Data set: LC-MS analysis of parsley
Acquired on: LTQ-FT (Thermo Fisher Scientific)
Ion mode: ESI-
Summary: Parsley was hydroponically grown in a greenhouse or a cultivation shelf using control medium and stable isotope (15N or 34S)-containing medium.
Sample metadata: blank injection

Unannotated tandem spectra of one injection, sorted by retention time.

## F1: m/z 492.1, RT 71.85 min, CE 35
strong (>30%): 454.2 455.3 456.3
medium (5-30%): 445.6
weak (<5%): 202.8 306.3 374.1 446.5 464.1 473.2 474.2 477.3

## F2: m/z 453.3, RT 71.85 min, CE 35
strong (>30%): 407.3
medium (5-30%): 200.9 435.1
weak (<5%): 280.3 363.1 365.3 377.4 399.4 408.0 409.0 409.8 439.1

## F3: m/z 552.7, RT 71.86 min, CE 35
strong (>30%): 221.9 456.2 457.3 506.2 516.2
medium (5-30%): 203.8 219.9 220.6 245.9 464.1 495.8 507.2 514.5 517.0 521.3 535.5
weak (<5%): 202.1 216.2 271.4 283.2 287.9 323.5 379.1 384.1 421.7 429.3 463.3 465.5 477.7 478.4 480.2 484.9 508.4 524.4 534.4 537.5

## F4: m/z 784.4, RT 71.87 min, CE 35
strong (>30%): 454.3 455.3 456.3 750.4
medium (5-30%): 301.3 304.1 412.9 439.3 441.4 458.5 628.0 689.9 727.2 729.1 739.4 740.5 748.6 767.1 768.6
weak (<5%): 381.4 459.4 630.9 660.5 700.5 710.2 728.5 731.5 734.5

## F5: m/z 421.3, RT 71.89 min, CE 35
strong (>30%): 357.3 374.9
medium (5-30%): 321.4 325.4 339.3 341.1 352.8 367.3 378.0 385.5 398.6 403.3
weak (<5%): 212.9 225.3 227.0 234.0 241.3 257.4 264.8 283.1 299.5 323.4 331.2 333.3 343.4 346.8 364.6 368.2 373.7 380.0 383.2 386.3 392.3 402.5 409.9 413.4

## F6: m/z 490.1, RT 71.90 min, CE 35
strong (>30%): 454.2
weak (<5%): 162.0 394.1 443.5 444.4 452.2 462.8 469.6 471.4 472.6

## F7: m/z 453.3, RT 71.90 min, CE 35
strong (>30%): 407.4
medium (5-30%): 453.0
weak (<5%): 200.9 325.4 385.4 391.3 395.0 408.6 417.3 418.5 419.5 425.6 434.9 435.5 444.6

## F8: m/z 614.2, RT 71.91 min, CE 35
strong (>30%): 243.9 285.1 386.2 517.6 534.8 551.1 558.1 567.8 570.5 572.0 576.3 595.3 596.4 606.1
medium (5-30%): 190.4 303.1 442.3 471.9 507.2 548.9 550.3 568.4 598.5

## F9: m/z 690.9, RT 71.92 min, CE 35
strong (>30%): 644.6 673.0
medium (5-30%): 322.2 445.7 483.8 535.3 543.3 544.1 582.4 635.8 673.8 681.9 690.8

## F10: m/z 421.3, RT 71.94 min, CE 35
strong (>30%): 357.3 375.2
medium (5-30%): 325.3 339.3 358.0 377.3 378.1 386.2 402.8 403.6
weak (<5%): 164.8 169.2 201.3 213.1 261.3 273.1 281.2 283.0 290.3 291.1 321.3 341.4 343.2 347.6 349.6 352.2 353.3 359.0 373.0 393.8 405.5

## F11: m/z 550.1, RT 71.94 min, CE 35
strong (>30%): 219.9 454.3 514.3
medium (5-30%): 166.9 201.8 461.8 477.2 491.3 504.4 512.3 550.3
weak (<5%): 161.1 277.3 314.0 364.0 403.1 439.3 460.2 476.2 503.3 505.2 506.2 511.2 531.5 532.6

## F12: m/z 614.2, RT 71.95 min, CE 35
strong (>30%): 304.2 321.8 407.7 513.4 517.8 568.7 570.3 571.1 571.9 575.6 585.1 594.9
medium (5-30%): 254.9 282.9 309.3 385.4 393.2 402.3 414.0 429.6 524.3 553.1 567.1 576.3 597.3

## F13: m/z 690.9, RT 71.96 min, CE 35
strong (>30%): 559.5 644.7 672.7
medium (5-30%): 300.2 379.9 435.2 462.3 576.7 582.1 602.7 607.1 616.3 621.9 628.4 632.0 643.5 649.2 653.9 656.1 662.9 675.4

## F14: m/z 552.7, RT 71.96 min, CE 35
strong (>30%): 221.9 456.3
medium (5-30%): 202.0 203.9 327.0 402.4 410.7 454.2 457.3 491.6 506.3 507.4 514.2 516.2 534.3
weak (<5%): 205.0 220.0 223.1 239.0 246.1 247.9 259.8 307.0 319.1 353.0 423.3 459.9 461.2 472.6 475.5 480.3 485.2 509.0 509.6 517.5 529.8

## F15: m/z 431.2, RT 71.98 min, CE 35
strong (>30%): 313.3 367.4 384.1 385.1 387.1 393.3 395.1 413.0
medium (5-30%): 157.1 163.1 169.1 219.3 239.4 249.3 254.0 257.3 282.4 289.3 302.0 302.9 307.4 323.4 329.1 339.4 341.5 351.0 385.7 391.0 397.5 399.7 403.0 411.2 415.2
weak (<5%): 145.0 330.9 404.4

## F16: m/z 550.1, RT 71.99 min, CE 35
strong (>30%): 219.8 454.3 514.2
medium (5-30%): 201.9 385.9 489.2 503.8 506.3 512.1 521.9 531.9
weak (<5%): 166.8 222.2 225.2 283.3 352.2 394.0 410.2 415.4 416.5 432.2 435.6 437.1 447.3 460.3 463.8 475.2 481.1 496.2 505.3 513.1 532.9 535.1 549.8

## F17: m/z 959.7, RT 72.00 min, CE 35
strong (>30%): 843.8 899.1 913.3 916.1 941.7
medium (5-30%): 841.1 869.3 870.0 895.3 905.7

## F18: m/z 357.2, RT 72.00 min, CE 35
strong (>30%): 339.3
medium (5-30%): 311.1 323.3 341.4
weak (<5%): 185.1 199.1 213.2 215.2 229.3 241.0 257.2 263.3 269.2 271.2 283.4 284.9 285.6 287.2 289.1 295.4 297.4 299.4 313.0 315.3 321.9 340.3

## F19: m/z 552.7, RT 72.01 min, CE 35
strong (>30%): 456.3 514.2 516.1
medium (5-30%): 169.2 203.9 219.8 221.8 300.3 457.3 498.2 499.8 505.9 506.7 532.4 534.6 539.1
weak (<5%): 166.8 170.1 222.9 226.8 317.2 332.2 353.3 377.0 428.2 454.5 478.9 480.3 481.3 484.9 507.4 517.4 522.9 535.5 544.9 549.0

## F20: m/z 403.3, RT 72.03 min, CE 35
strong (>30%): 339.3 357.2
medium (5-30%): 385.0 397.1
weak (<5%): 137.0 157.2 158.1 226.7 233.3 247.4 261.0 289.1 292.9 303.3 319.0 323.2 325.1 327.4 333.9 337.4 341.4 343.0 359.2 367.3 375.3 377.3 385.7 388.5

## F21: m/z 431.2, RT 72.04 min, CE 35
strong (>30%): 363.1 385.3 387.4 395.4 411.0 413.2
medium (5-30%): 143.0 157.2 169.0 236.8 239.3 251.2 260.8 263.3 266.1 281.2 285.4 290.3 293.5 317.3 326.2 341.5 344.0 351.2 355.2 356.2 370.9 373.2 378.8 393.3 394.5 404.5 405.1 431.1
weak (<5%): 206.9 271.1

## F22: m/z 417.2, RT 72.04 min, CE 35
strong (>30%): 353.3 371.1 399.1
medium (5-30%): 159.2 165.1 172.0 188.4 217.2 301.3 316.3 325.6 327.3 335.4 339.4 345.2 354.3 355.3 371.8 373.1 381.6 385.1 401.4
weak (<5%): 160.9 171.0 213.4 321.2 332.9 349.5 357.6 374.4 379.2 397.5

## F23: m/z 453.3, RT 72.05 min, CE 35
strong (>30%): 407.5
weak (<5%): 200.8 287.8 294.9 381.0 406.8 408.3 409.8 415.3 417.0 434.7 435.3 453.5

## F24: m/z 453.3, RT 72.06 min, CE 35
strong (>30%): 407.4
medium (5-30%): 435.2
weak (<5%): 205.5 351.0 364.0 365.8 417.5 436.0

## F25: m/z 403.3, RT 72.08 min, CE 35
strong (>30%): 339.3 357.1
medium (5-30%): 243.3 341.3 359.5 384.8 385.6
weak (<5%): 145.2 152.9 187.0 217.2 219.0 238.9 255.1 261.3 275.1 303.2 307.2 309.2 311.1 318.1 325.3 327.1 337.1 346.9 349.5 357.8 367.3 369.5 374.6 382.8 396.2

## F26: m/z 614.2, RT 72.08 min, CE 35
strong (>30%): 375.2 540.6 545.8 550.0 568.1 569.9 571.0
medium (5-30%): 247.9 458.2 483.6 508.3 524.1 532.9 543.6 548.4 558.9 566.8 569.1 578.2 596.2 597.0

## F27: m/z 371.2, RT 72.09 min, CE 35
strong (>30%): 353.3
medium (5-30%): 325.2 335.4
weak (<5%): 173.0 210.6 229.2 253.2 256.9 271.3 274.2 277.3 297.2 301.3 306.9 309.2 311.1 326.3 327.3 329.5 343.3 351.2 355.3 369.3

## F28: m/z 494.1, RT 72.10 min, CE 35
strong (>30%): 455.1 456.2 457.2 458.3
medium (5-30%): 447.4 448.2 449.9 475.3 475.9 476.7
weak (<5%): 204.7 241.1 275.9 333.1 387.5 393.7 415.6 420.6 425.9 430.4 435.7 440.1 451.1 459.3 472.9 477.5

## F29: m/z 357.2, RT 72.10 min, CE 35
strong (>30%): 339.4
medium (5-30%): 243.1 271.3 283.4 285.4 299.3 311.1 313.2 323.4 338.7 341.1
weak (<5%): 187.1 198.9 201.1 213.2 215.1 217.4 221.4 241.3 255.4 257.0 269.2 273.2 284.7 287.4 295.2 297.0 298.4 312.1 315.2 321.3 325.2 329.4 348.0

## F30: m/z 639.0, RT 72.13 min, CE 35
strong (>30%): 531.1
medium (5-30%): 281.2 542.5 552.7 592.7
weak (<5%): 287.4 331.1 381.2 381.9 507.2 546.3 549.2 550.8 575.1 583.9 602.8 620.4 629.8

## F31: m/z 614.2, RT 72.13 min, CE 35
strong (>30%): 415.1 474.8 498.4 499.4 538.9 568.6 569.4 578.5 595.9 596.6
medium (5-30%): 232.1 237.5 266.0 282.5 293.8 367.8 403.1 429.2 445.4 456.5 477.7 513.6 517.6 528.9 545.1 557.0 592.8 599.2

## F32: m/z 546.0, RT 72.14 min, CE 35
strong (>30%): 510.1
medium (5-30%): 217.3 291.2 332.4 392.3 449.6 484.8 500.2 508.2 527.4 528.3
weak (<5%): 441.3 448.4 450.2 469.1 478.0 481.0 481.9 482.5 483.2 491.4 493.1 499.4 502.6 516.6 517.6

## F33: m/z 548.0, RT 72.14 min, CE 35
strong (>30%): 485.3 512.0
medium (5-30%): 256.0 293.0 341.2 367.2 415.5 420.5 439.9 476.3 479.5 480.4 484.3 501.3 502.3 510.2 515.2 529.4 530.3 533.3
weak (<5%): 217.1 241.7 328.3 350.1 396.1 452.5 462.0 474.1

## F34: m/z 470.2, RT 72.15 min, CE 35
strong (>30%): 434.2
medium (5-30%): 174.1 257.2 353.4 354.9 397.6 407.6 416.4 424.2 426.3 451.8 456.7
weak (<5%): 142.2 182.1 203.2 243.2 246.0 259.8 269.1 317.9 332.1 341.5 355.8 381.7 402.0 408.2 425.3 427.2 435.1 438.6 443.1 452.6 453.5 455.4 469.9

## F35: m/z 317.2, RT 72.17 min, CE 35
strong (>30%): 299.3
weak (<5%): 271.0 273.1 301.3

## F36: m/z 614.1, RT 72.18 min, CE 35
strong (>30%): 353.2 445.5 469.7 487.3 510.1 568.1 569.1 571.2 572.2 578.3 596.3 597.0 614.3
medium (5-30%): 255.1 325.4 435.9 483.7 518.3 533.0 535.2 551.3 554.6 574.3 595.1

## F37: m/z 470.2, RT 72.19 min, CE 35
strong (>30%): 426.0 434.2 451.9 453.0
medium (5-30%): 330.1 389.2 398.3 401.9 407.5 423.9 432.2 433.2 447.3
weak (<5%): 179.9 253.3 278.2 290.3 311.9 316.2 322.2 325.4 327.3 335.2 353.2 357.9 365.2 385.0 386.1 388.2 395.7 399.4 416.5 437.6 441.4 453.7 456.3

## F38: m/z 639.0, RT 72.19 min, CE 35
strong (>30%): 531.1
medium (5-30%): 616.0
weak (<5%): 348.4 484.3 512.8 547.1 548.2 549.2 554.0 575.1 602.2 620.4 625.0

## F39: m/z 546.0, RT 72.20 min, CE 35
strong (>30%): 510.1
medium (5-30%): 343.2 450.5 466.5 478.3 502.3 507.6 527.7
weak (<5%): 183.1 211.1 243.9 245.0 260.8 277.7 287.0 319.4 322.1 341.0 345.7 446.2 447.1 449.1 461.3 464.3 472.0 483.3 486.3 498.0 499.2 500.1 500.7 529.4 536.1

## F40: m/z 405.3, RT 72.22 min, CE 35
strong (>30%): 359.2
medium (5-30%): 341.3 387.3
weak (<5%): 281.4 309.0 313.1 361.2 369.3
